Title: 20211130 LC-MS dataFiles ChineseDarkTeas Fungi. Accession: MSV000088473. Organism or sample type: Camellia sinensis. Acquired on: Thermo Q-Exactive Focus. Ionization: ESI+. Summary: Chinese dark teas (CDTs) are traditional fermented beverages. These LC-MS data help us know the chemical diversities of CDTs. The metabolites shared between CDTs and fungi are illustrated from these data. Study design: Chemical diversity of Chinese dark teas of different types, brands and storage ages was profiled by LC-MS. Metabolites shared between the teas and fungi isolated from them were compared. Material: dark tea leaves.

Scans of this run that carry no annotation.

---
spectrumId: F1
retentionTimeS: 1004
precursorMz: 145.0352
x: [60.987, 62.929, 72.009, 78.997, 81.015, 97.008, 100.112, 121.966, 122.019, 128.843]
rel: [66, 236, 53, 89, 75, 51, 86, 588, 999, 50]

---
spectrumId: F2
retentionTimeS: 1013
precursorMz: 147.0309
x: [64.928, 78.997, 97.008, 99.004, 106.004, 122.019, 123.964, 124.015, 142.026, 147.031]
rel: [73, 37, 79, 41, 40, 20, 123, 999, 163, 125]

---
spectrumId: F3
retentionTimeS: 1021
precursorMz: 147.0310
x: [64.928, 78.997, 97.008, 99.004, 123.964, 124.015, 142.025]
rel: [116, 24, 23, 30, 199, 999, 37]

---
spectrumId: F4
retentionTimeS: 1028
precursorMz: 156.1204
x: [59.031, 62.990, 75.026, 77.042, 87.062, 93.037, 105.073, 115.094, 128.089, 133.104]
rel: [73, 38, 38, 384, 71, 109, 999, 35, 85, 250]

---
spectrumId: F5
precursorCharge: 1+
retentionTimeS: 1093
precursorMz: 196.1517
x: [61.011, 62.990, 73.047, 75.026, 81.070, 91.058, 105.073, 107.052, 173.136, 196.152]
rel: [257, 74, 296, 82, 211, 999, 99, 98, 815, 138]

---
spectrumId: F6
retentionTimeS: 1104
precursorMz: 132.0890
x: [79.997, 88.004, 89.002, 92.058, 97.010, 98.008, 100.014, 115.964, 117.960, 132.089]
rel: [152, 636, 999, 164, 244, 392, 175, 323, 320, 747]

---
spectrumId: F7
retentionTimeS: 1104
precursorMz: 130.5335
x: [68.994, 72.937, 77.999, 87.004, 90.948, 108.958, 110.020, 113.964]
rel: [46, 25, 330, 999, 36, 24, 49, 310]

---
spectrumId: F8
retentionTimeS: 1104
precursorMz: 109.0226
x: [51.937, 67.055, 70.942, 77.001, 85.897, 85.936, 86.007, 88.952, 95.012]
rel: [27, 42, 35, 354, 31, 28, 999, 32, 70]

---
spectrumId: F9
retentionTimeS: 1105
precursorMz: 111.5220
x: [85.878, 88.004, 89.002, 97.011, 98.008]
rel: [225, 999, 512, 261, 302]

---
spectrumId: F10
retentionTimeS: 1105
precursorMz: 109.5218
x: [65.993, 71.940, 72.937, 74.998, 77.999, 86.006, 87.004, 89.008, 90.948, 96.009]
rel: [37, 31, 33, 100, 266, 40, 999, 24, 25, 43]

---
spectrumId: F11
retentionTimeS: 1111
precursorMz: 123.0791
x: [81.070, 82.053, 123.080]
rel: [25, 999, 237]

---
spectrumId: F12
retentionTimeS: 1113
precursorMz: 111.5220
x: [67.990, 76.995, 78.999, 88.004, 89.002, 91.006, 97.010, 98.007, 100.011, 109.019]
rel: [84, 50, 64, 729, 753, 368, 306, 529, 999, 54]
